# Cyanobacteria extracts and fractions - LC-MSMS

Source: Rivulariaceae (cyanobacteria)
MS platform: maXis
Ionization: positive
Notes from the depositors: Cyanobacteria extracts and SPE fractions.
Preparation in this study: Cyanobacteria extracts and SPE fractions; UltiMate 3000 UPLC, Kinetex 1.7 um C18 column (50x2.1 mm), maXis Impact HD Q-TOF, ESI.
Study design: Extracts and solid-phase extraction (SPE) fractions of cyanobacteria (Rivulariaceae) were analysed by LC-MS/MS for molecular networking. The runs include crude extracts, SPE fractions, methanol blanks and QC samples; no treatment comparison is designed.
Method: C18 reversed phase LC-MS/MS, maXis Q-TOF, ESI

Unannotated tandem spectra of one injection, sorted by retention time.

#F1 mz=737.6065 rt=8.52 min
735.4794   7
634.4103   6
494.4914   3
469.3521   4
468.3464   19
467.3422   74
449.3315   4
379.3008   5
378.2922   26
360.2786   4
289.2404   20
162.0715   6
161.0683   100
151.1244   5
149.1047   3
144.0376   5
143.0554   7
137.1058   6
123.0889   6
114.0249   3
109.0715   9
95.0528   7

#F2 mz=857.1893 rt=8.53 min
857.1900   100
855.1998   1
431.0829   1
430.0859   1
429.0858   2
373.0915   1
371.0923   1
361.0182   1
360.0244   1
359.0197   1
358.0577   1
357.0585   5
356.0607   4
355.0604   6
301.0469   1
300.0463   1
299.0508   2
284.9931   1
281.0376   1
225.0418   1
224.0466   1
223.0459   3

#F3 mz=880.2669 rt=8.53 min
877.0768   10
740.4121   13
739.3998   19
445.1160   21
430.0742   11
429.0846   39
373.0745   15
371.0936   35
359.0182   25
357.0562   22
356.0612   44
355.0611   100
341.0061   13
300.0503   13
299.0506   35
297.0697   15
284.9978   11
225.0445   16
225.0243   16
223.0442   50
184.0533   11
167.0359   16

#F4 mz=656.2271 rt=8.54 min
654.5185   33
654.4084   14
653.5198   100
653.4241   15
652.5164   49
622.4486   9
621.4343   10
566.4979   9
565.4933   24
548.4858   11
372.3191   13
371.3214   17
371.0938   9
355.0600   16
341.2678   12
322.2974   14
308.2837   22
308.2417   9
239.0767   12
147.0870   12
129.0747   18
84.0466   45

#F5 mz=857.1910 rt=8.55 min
857.1904   100
431.0808   2
430.0823   1
429.0846   1
373.0836   1
372.0936   1
371.0904   1
361.0186   1
360.0233   1
359.0198   2
358.0599   1
357.0574   4
356.0604   4
355.0607   6
301.0470   1
300.0508   1
299.0498   2
284.9971   1
225.0445   1
225.0249   1
224.0452   1
223.0460   2

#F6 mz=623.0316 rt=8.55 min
623.0319   100
621.4898   8
620.4866   12
558.0154   26
541.0069   8
540.0037   82
478.9839   4
477.9852   31
475.9899   18
457.9768   5
455.9819   19
415.9637   10
413.9708   14
393.9627   21
353.9488   4
351.9507   7
333.9381   4
331.9424   9
296.2452   5
290.9153   4
289.9297   5

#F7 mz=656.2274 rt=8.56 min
654.5136   45
654.4508   15
653.5203   100
652.5096   55
574.4393   29
552.2700   18
395.2775   16
385.3314   16
371.3170   20
355.0598   19
327.2616   13
326.2663   14
310.2254   18
308.2815   22
308.2473   17
299.0497   22
237.2064   21
167.0329   13
145.0363   25
141.0308   21
106.0180   22
84.0455   22

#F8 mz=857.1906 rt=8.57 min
857.1906   100
855.2029   2
854.5582   1
731.5698   2
688.5118   2
627.2759   1
432.0781   1
431.0787   2
430.0812   3
429.0802   2
373.0862   1
361.0179   2
359.0246   2
357.0571   4
356.0637   4
355.0580   3
341.0087   1
301.0476   1
300.0496   2
299.0491   4
281.0386   2
223.0462   3

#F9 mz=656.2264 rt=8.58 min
654.5222   32
653.5180   100
652.5101   24
574.4412   13
429.0917   8
421.2579   8
407.2498   7
355.0596   14
328.2368   9
308.2779   8
308.2493   8
299.0532   7
290.2399   10
266.2360   7
237.1999   9
209.1697   7
167.0326   12
163.0466   12
145.0358   15
142.9151   7
106.0183   11
97.0681   9

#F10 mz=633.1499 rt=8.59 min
633.1517   100
630.5289   5
613.5206   5
612.5195   11
595.5121   5
594.5075   15
373.0913   5
361.0173   5
358.0584   4
357.0596   13
356.0622   8
355.0592   6
348.2646   4
326.2573   7
312.2404   10
300.2757   14
294.2307   19
284.9962   6
225.0418   6
224.0471   6
223.0466   8
88.0056   9

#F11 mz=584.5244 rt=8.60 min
567.5167   9
566.5131   20
549.5051   9
548.5015   21
370.2868   2
346.2863   3
329.2770   5
328.2737   17
312.2697   3
311.2655   22
310.2622   100
293.2509   5
292.2509   22
256.2481   6
132.0377   4
114.0254   3
112.0453   2
110.0300   2
102.0236   3

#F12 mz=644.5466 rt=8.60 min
627.5421   15
626.5336   28
608.5256   22
371.0913   18
359.0195   23
357.0578   23
356.0620   38
355.0597   100
344.2703   22
326.2584   52
308.2465   39
300.2766   29
299.0490   41
284.9957   32
281.0371   18
266.9855   12
238.0626   15
237.0621   70
223.0455   18
114.0247   13
102.0236   32
84.0103   13

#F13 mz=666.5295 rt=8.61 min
666.5289   100
664.4891   2
663.4879   6
629.4931   6
628.4895   13
429.0844   3
390.2514   3
372.2366   3
360.0228   4
359.0197   14
356.0617   2
355.0602   6
341.0084   6
299.0496   4
284.9958   3
239.0799   3
237.0624   3
225.0251   5
221.0646   2
167.0323   2
149.0201   4
147.0398   2

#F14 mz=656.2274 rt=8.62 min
654.5167   28
653.5164   100
653.1617   7
652.5139   34
643.4631   3
574.4469   7
421.2571   6
399.2817   3
356.0635   6
355.0606   10
326.2565   2
312.2434   3
308.2462   3
299.0494   4
294.2265   3
284.9965   5
239.0745   5
237.2045   3
223.0456   4
149.0194   4
128.0057   3
83.0513   3

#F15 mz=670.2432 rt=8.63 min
668.5360   42
667.5330   80
667.4448   17
666.5288   39
430.0825   16
429.0855   25
361.0165   24
360.0184   36
359.0186   100
356.0604   38
355.0607   89
341.0079   26
300.0494   19
299.0474   42
284.9985   22
281.0388   17
239.0760   43
237.0619   25
225.0247   38
221.0661   26
167.0316   38
149.0205   25

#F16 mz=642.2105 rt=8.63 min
429.0822   10
372.0938   6
371.0923   17
360.0193   8
359.0192   22
357.0581   19
356.0609   39
355.0603   100
341.0082   8
301.0474   7
300.0502   12
299.0491   44
285.9971   9
284.9960   30
281.0369   15
266.9839   11
239.0650   7
238.0630   15
237.0624   75
225.0258   13
223.0452   22
73.0104   6

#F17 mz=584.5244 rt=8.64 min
584.5223   2
567.5172   8
566.5132   18
549.5065   7
548.5016   19
329.2794   5
328.2742   17
312.2672   3
311.2656   21
310.2624   100
293.2534   5
292.2511   21
256.2486   4
132.0376   6
114.0260   3

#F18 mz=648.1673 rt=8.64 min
648.1672   100
362.0180   2
361.0168   3
360.0199   2
359.0565   3
358.0590   8
357.0587   12
356.0614   7
355.0605   4
302.0470   2
301.0470   4
300.0508   3
299.0498   3
286.9937   4
285.9986   2
284.9965   3
240.0623   2
239.0603   6
238.0639   5
237.0620   7
225.0429   2
223.0454   2

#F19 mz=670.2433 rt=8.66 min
429.0818   20
418.9894   17
400.9777   17
371.0922   17
360.0208   20
359.0198   53
357.0582   21
356.0603   41
355.0613   100
341.0100   18
300.0490   18
299.0493   53
284.9975   27
281.0375   20
239.0782   37
237.0618   48
225.0244   40
221.0657   17
181.0501   27
167.0323   30
163.0370   29
149.0192   37

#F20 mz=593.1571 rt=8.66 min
418.9891   14
400.9771   11
357.0584   17
356.0616   34
355.0604   100
301.0482   7
300.0495   15
299.0491   57
286.9945   9
285.9967   17
284.9964   66
281.0373   22
266.9843   27
240.0790   8
239.0782   35
225.0254   13
223.0457   10
221.0663   20
167.0321   15
149.0197   18
147.0401   7
73.0104   14

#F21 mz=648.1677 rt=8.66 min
648.1671   100
373.0896   2
362.0185   2
361.0166   3
359.0568   3
358.0594   7
357.0585   10
356.0618   6
355.0603   4
302.0477   2
301.0469   4
300.0515   3
299.0491   3
286.9937   3
285.9970   2
284.9970   2
240.0614   2
239.0604   6
238.0634   5
237.0623   6
225.0407   2
223.0461   2

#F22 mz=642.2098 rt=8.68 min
371.0920   13
360.0197   8
359.0189   26
357.0585   18
356.0610   34
355.0601   100
341.0074   10
300.0493   13
299.0491   49
294.2298   8
285.9971   10
284.9963   38
281.0369   19
266.9840   15
239.0647   8
238.0638   20
237.2044   12
237.0622   85
225.0253   16
223.0458   24
145.0348   8
73.0105   9

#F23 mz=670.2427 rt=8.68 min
667.5349   24
667.4376   23
430.0846   22
429.0837   24
418.9863   34
400.9795   27
361.0178   27
360.0194   33
359.0181   94
356.0634   41
355.0603   100
341.0085   43
299.0490   66
284.9970   41
239.0764   62
237.0625   33
225.0260   44
221.0656   33
167.0320   42
149.0192   42
147.0396   25
73.0107   25

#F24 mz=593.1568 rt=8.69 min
419.9893   8
418.9887   15
400.9789   10
357.0589   17
356.0618   32
355.0607   100
303.0063   8
300.0502   18
299.0490   66
286.9934   11
285.9964   18
284.9958   73
281.0375   25
266.9850   24
240.0802   8
239.0777   38
225.0261   20
223.0457   13
221.0656   18
167.0317   19
149.0195   15
73.0107   15

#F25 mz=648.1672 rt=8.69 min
648.1666   100
362.0189   3
361.0193   4
359.0599   3
358.0580   13
357.0583   17
356.0608   9
355.0598   5
302.0473   4
301.0468   6
300.0503   5
299.0500   6
287.9908   3
286.9955   4
285.9973   3
284.9980   4
240.0608   4
239.0607   10
238.0617   8
237.0626   10
225.0423   4
223.0451   3

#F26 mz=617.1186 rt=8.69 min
617.1191   100
558.0155   15
540.0029   39
477.9848   13
475.9861   11
455.9820   8
415.9661   6
413.9716   6
393.9627   11
358.0582   5
357.0611   13
356.0614   6
355.0587   8
331.9424   7
324.2786   8
301.0487   7
300.0507   5
299.0503   11
283.0356   4
225.0351   6
223.0459   11
142.9124   9

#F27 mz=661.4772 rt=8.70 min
661.4771   100
659.5330   2
659.1595   1
644.4678   2
643.4638   5
600.4751   1
599.4761   1
576.4476   1
575.4468   6
574.4426   15
557.4332   1
556.4310   1
528.4376   1
436.2813   1
435.2747   1
422.2648   4
421.2611   17
403.2518   2
335.2298   1
334.2250   3
128.0043   3

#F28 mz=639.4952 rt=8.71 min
399.2774   14
381.2665   21
371.0923   15
359.0193   23
356.0613   20
355.0603   100
341.0067   9
312.2425   11
299.0503   41
294.2292   34
284.9970   30
281.0375   15
266.9833   10
266.2335   35
238.2068   11
238.0650   9
237.2043   70
237.0623   66
225.0252   12
223.0453   16
145.0353   31
106.0191   10

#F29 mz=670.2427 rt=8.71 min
667.5375   30
667.4446   50
583.5051   19
566.4935   25
565.4904   21
418.9836   20
371.3131   31
361.0169   33
360.0177   40
359.0194   100
356.0603   30
355.0598   69
341.0075   44
308.2834   39
299.0472   35
284.9982   29
239.0770   35
225.0254   32
167.0308   25
161.0671   33
149.0195   41
84.0460   24

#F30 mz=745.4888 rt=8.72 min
745.4885   100
743.5278   3
743.4506   7
742.1657   4
741.8287   4
620.4798   3
534.9690   4
489.2455   10
418.9882   3
400.9738   3
359.0197   4
356.0526   3
355.0593   6
350.1929   4
349.1895   12
299.0471   5
239.0755   4
225.0272   3
167.0317   6
164.8972   4
149.0196   6
142.9113   6

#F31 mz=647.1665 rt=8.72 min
647.1653   100
607.5424   4
373.0909   6
361.0175   9
359.0211   5
358.0582   8
357.0587   30
356.0607   17
355.0597   20
301.0473   12
300.0498   9
299.0495   13
286.9944   9
285.9941   4
284.9959   11
283.0345   4
281.0352   4
239.0599   14
238.0628   10
237.0619   21
225.0406   4
223.0456   7

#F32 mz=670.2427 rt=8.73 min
668.4490   19
667.5233   18
667.4424   32
566.4935   18
565.4930   45
385.3344   19
371.3171   29
360.0172   36
359.0174   100
355.0603   36
341.2664   18
341.0064   30
322.2972   29
308.2818   47
299.0493   25
284.9977   30
239.0769   28
237.0640   17
225.0253   28
161.0685   26
149.0196   30
84.0462   70

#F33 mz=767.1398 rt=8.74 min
767.1381   100
765.5175   1
765.1613   1
763.5084   2
708.1723   1
707.6243   1
706.6120   2
697.4781   2
420.9845   2
419.9917   1
417.0304   2
359.0247   1
358.0565   1
357.0574   3
356.0648   2
355.0592   3
301.0421   1
299.0479   2
225.0409   1
223.0454   1
164.8965   3
149.0183   1

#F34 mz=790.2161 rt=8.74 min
788.5067   66
787.4993   100
769.5098   8
621.4895   12
620.4895   16
611.4697   12
540.5317   20
523.5264   15
522.5189   49
511.2874   8
489.0553   9
483.2852   14
429.0840   11
359.0207   9
357.0573   9
356.0586   13
355.0612   39
299.0477   11
256.2491   8
237.0591   8
223.0452   11
164.8968   9

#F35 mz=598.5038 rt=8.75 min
581.5323   10
580.5259   26
562.5168   34
357.0587   10
355.0616   13
342.2888   21
325.2814   25
324.2789   100
316.2375   27
310.2651   15
306.2670   18
301.0454   10
300.0514   11
299.0494   20
298.2238   28
286.9933   10
284.9981   10
280.2134   23
256.2470   10
252.2168   19
225.0244   13
164.8981   21

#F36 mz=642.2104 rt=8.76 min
429.0805   8
371.0922   16
359.0204   23
357.0586   16
356.0611   29
355.0605   100
341.0052   9
324.2791   16
300.0515   13
299.0485   47
294.2284   9
285.9960   8
284.9964   33
281.0370   12
266.9843   11
266.2330   9
238.0630   13
237.2045   12
237.0621   83
225.0250   13
223.0451   18
167.0328   7

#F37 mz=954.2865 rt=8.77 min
885.5157   11
445.1149   17
432.0815   14
431.0822   18
430.0840   18
429.0817   33
373.0888   13
372.0942   21
371.0922   49
361.0141   12
360.0205   15
359.0201   22
357.0582   28
356.0621   34
355.0595   100
300.0498   10
299.0493   35
297.0684   14
284.9964   12
225.0263   12
223.0463   21
167.0322   10

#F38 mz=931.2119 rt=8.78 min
931.2097   100
929.1972   3
927.6206   2
429.0847   5
372.0929   3
371.0921   3
360.0185   5
359.0206   4
357.0599   7
356.0608   12
355.0574   15
304.9901   2
300.0483   4
299.0506   7
283.0042   5
281.0403   2
225.0346   2
224.0442   2
223.0450   4
185.0197   3
164.8961   3
134.9926   2

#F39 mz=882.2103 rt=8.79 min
879.4922   26
773.0833   22
685.0115   33
684.0078   58
683.0090   78
670.9514   21
669.9580   23
668.9634   34
610.9761   27
609.9922   31
608.9867   35
597.9355   33
596.9340   71
595.9423   54
594.9373   100
299.0512   33
239.0784   38
225.0239   21
221.0673   21
167.0327   60
149.0185   67
147.0396   31

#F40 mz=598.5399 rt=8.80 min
581.5333   11
580.5284   28
563.5211   12
562.5173   25
384.3011   4
356.0627   4
355.0598   4
346.2857   4
329.2785   4
328.2735   18
325.2816   7
324.2805   18
311.2650   24
310.2625   100
299.0483   4
293.2504   5
292.2508   19
270.2663   7
225.0234   5
223.0462   3
164.8953   5
132.0392   5

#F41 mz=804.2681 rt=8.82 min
543.1187   33
542.1201   39
541.1202   100
468.0994   34
467.0982   69
429.0834   38
372.0932   18
371.0922   39
360.0251   22
359.0447   58
357.0588   20
356.0604   34
355.0605   97
301.0486   20
300.0495   23
299.0501   61
284.9970   17
281.0392   20
225.0250   21
223.0453   24
167.0340   18
149.0189   27

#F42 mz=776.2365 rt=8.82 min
445.1142   10
430.0834   10
429.0827   24
373.0865   8
372.0930   12
371.0926   35
361.0173   7
360.0200   11
359.0196   34
357.0588   20
356.0612   35
355.0607   100
341.0078   14
300.0504   11
299.0495   41
297.0695   10
284.9963   19
281.0374   16
266.9843   8
225.0261   10
223.0457   29
149.0197   7

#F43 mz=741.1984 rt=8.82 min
429.0829   12
416.0302   12
415.0299   28
361.0172   10
360.0200   17
359.0194   51
356.0609   8
355.0606   22
344.9670   15
341.0078   21
301.0472   14
300.0499   26
299.0493   100
284.9967   10
282.0382   11
281.0373   40
239.0784   26
225.0251   20
221.0663   14
167.0323   26
149.0196   30
147.0401   14

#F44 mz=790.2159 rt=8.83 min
788.1852   35
787.1881   100
786.1901   25
429.0818   4
359.0197   5
357.0587   2
356.0589   3
355.0601   11
353.2591   4
299.0501   5
284.9970   2
281.0367   3
239.0768   2
237.0661   3
225.0258   6
223.0458   14
167.0324   2

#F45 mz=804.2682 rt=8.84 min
543.1169   20
542.1198   25
541.1199   55
467.0966   36
430.0818   17
429.0834   37
371.0935   37
360.0209   25
359.0204   63
357.0582   22
356.0612   40
355.0608   100
341.0086   20
301.0465   18
300.0494   30
299.0499   73
284.9968   17
281.0380   28
239.0781   17
223.0461   25
167.0321   23
149.0197   23

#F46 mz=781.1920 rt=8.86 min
781.1918   100
431.0810   3
373.0903   4
372.0933   3
371.0924   3
361.0178   4
360.0201   3
359.0197   4
358.0592   3
357.0591   11
356.0615   9
355.0606   11
343.0065   2
341.0077   2
301.0477   3
300.0504   3
299.0501   6
284.9965   3
281.0376   2
225.0367   2
224.0466   2
223.0459   5

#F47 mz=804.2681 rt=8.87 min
543.1182   21
542.1199   27
541.1183   59
468.0979   17
467.0980   38
430.0844   18
429.0814   36
371.0914   34
360.0216   20
359.0200   65
357.0593   25
356.0609   40
355.0596   100
341.0096   20
301.0483   19
300.0495   32
299.0500   81
284.9964   21
281.0373   22
239.0788   24
223.0450   30
149.0197   24

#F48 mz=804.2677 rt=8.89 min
543.1173   16
542.1206   18
541.1202   50
467.0966   36
430.0837   23
429.0811   27
372.0956   15
371.0930   28
360.0192   18
359.0206   47
357.0610   21
356.0620   41
355.0616   100
300.0482   23
299.0495   69
284.9952   20
281.0396   24
239.0759   20
225.0256   20
223.0447   29
167.0315   21
149.0194   25

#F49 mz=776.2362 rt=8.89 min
445.1150   8
430.0834   11
429.0827   23
373.0861   8
372.0936   12
371.0925   31
361.0174   7
360.0198   12
359.0197   34
357.0591   20
356.0612   36
355.0607   100
341.0076   14
301.0474   7
300.0501   12
299.0497   45
297.0699   10
284.9963   22
281.0378   15
266.9842   7
225.0261   11
223.0459   31

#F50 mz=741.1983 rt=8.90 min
429.0816   11
416.0298   11
415.0301   28
361.0172   12
360.0193   17
359.0190   52
356.0604   8
355.0602   19
344.9667   16
341.0076   19
301.0478   15
300.0496   26
299.0491   100
284.9955   10
282.0374   10
281.0373   36
239.0783   25
225.0248   21
221.0665   14
167.0321   29
149.0195   29
147.0404   12

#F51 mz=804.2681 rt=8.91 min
801.5548   24
543.1168   25
542.1165   29
541.1199   77
467.0970   57
429.0825   35
372.0944   21
371.0924   34
360.0186   21
359.0471   41
359.0197   55
357.0577   25
356.0602   48
355.0605   100
341.0069   21
300.0509   30
299.0490   71
284.9963   26
281.0377   28
223.0463   33
167.0303   29
149.0194   19

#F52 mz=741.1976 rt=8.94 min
429.0817   11
416.0302   12
415.0309   27
361.0173   9
360.0204   16
359.0192   53
355.0598   20
344.9665   15
341.0085   19
301.0470   15
300.0500   26
299.0491   100
284.9963   11
282.0384   9
281.0373   38
239.0781   29
225.0250   24
221.0659   13
167.0325   33
149.0202   32
147.0403   13
73.0105   10

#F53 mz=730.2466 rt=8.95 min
728.5854   44
728.5464   36
727.4743   31
672.3934   28
602.4710   29
430.0886   45
418.9832   32
371.0933   39
361.0199   36
360.0197   44
359.0169   94
357.0579   31
355.0609   100
341.0053   32
301.0490   61
299.0523   57
286.9970   33
284.9933   32
281.0362   32
253.0630   44
167.0336   46
149.0200   33

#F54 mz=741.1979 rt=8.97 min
739.5259   14
417.0284   8
416.0325   11
415.0292   24
360.0211   19
359.0195   55
355.0598   23
344.9664   14
342.0061   8
341.0081   17
301.0479   16
300.0491   25
299.0490   100
284.9969   17
282.0376   12
281.0373   40
239.0781   25
225.0254   25
221.0666   18
167.0320   33
149.0195   28
147.0393   15

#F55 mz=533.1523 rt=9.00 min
359.0185   7
313.0843   5
312.0872   8
311.0859   27
299.0490   5
241.0211   10
239.0714   12
238.0630   23
237.0627   100
227.0210   4
227.0030   3
226.0252   6
225.0250   31
223.0452   10
223.0085   5
221.0660   6
207.0135   8
181.0490   10
167.0314   5
163.0363   6
149.0194   5
73.0105   5

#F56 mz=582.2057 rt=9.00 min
311.0856   6
239.0608   10
238.0632   22
237.0622   100
223.0449   2

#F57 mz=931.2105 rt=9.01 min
931.2102   100
432.0817   1
431.0835   3
430.0840   3
429.0834   3
373.0878   2
372.0941   2
371.0906   2
361.0179   2
360.0201   1
359.0196   3
358.0599   1
357.0589   7
356.0612   6
355.0601   9
301.0468   1
300.0503   2
299.0485   4
284.9975   1
225.0394   2
224.0474   2
223.0463   3

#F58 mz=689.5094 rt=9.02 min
689.5090   100
672.5046   2
671.4965   4
650.4349   1
627.5059   1
604.4822   1
603.4789   4
602.4745   9
584.4655   1
436.2811   3
435.2777   10
421.2610   1
417.2660   1
359.0197   1
348.2417   2
128.0046   3

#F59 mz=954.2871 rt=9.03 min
952.1878   83
951.1834   100
950.1895   30
784.4464   23
783.4327   43
431.0782   25
430.0868   26
429.0793   38
361.0181   17
359.0211   39
358.0642   12
357.0569   32
356.0600   35
355.0592   46
300.0489   13
299.0499   26
239.0783   21
225.0248   18
223.0458   28
221.0648   13
149.0195   12
73.0106   20

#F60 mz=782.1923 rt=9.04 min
782.1917   100
780.1880   7
779.1764   5
761.6307   10
760.6295   16
712.4916   7
711.4933   12
671.5812   7
555.2167   9
468.3445   5
450.3367   5
361.0154   5
360.0209   5
358.0594   10
357.0581   16
356.0603   11
355.0594   12
299.0499   8
294.2733   8
293.2709   11
223.0463   5
161.0680   13

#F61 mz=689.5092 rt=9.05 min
689.5088   100
687.5695   1
672.5032   2
671.4975   4
650.4425   1
627.5070   1
604.4815   1
603.4780   4
602.4753   11
585.4666   1
584.4629   1
447.2806   1
437.2805   1
436.2809   3
435.2778   13
417.2653   2
373.2780   1
355.0600   1
349.2465   1
348.2410   2
128.0042   2

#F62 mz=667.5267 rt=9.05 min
664.4946   13
649.5147   10
414.2974   10
413.2939   39
396.2849   17
395.2825   47
359.0186   11
327.2625   10
326.2570   35
309.2502   21
308.2462   100
298.2614   11
281.2525   16
280.2496   82
252.2252   13
251.2212   62
237.2054   8
233.2086   33
163.0480   15
145.0347   72
137.1062   10
106.0191   34

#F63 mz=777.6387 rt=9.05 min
760.6303   24
759.6269   49
670.5763   15
467.3424   17
449.3314   17
429.0826   25
372.0929   10
371.0924   31
360.0210   11
359.0188   34
357.0587   19
356.0607   31
355.0602   100
341.0054   10
300.0500   11
299.0489   42
297.0699   11
293.2706   45
284.9960   22
281.0361   13
223.0455   30
161.0685   25
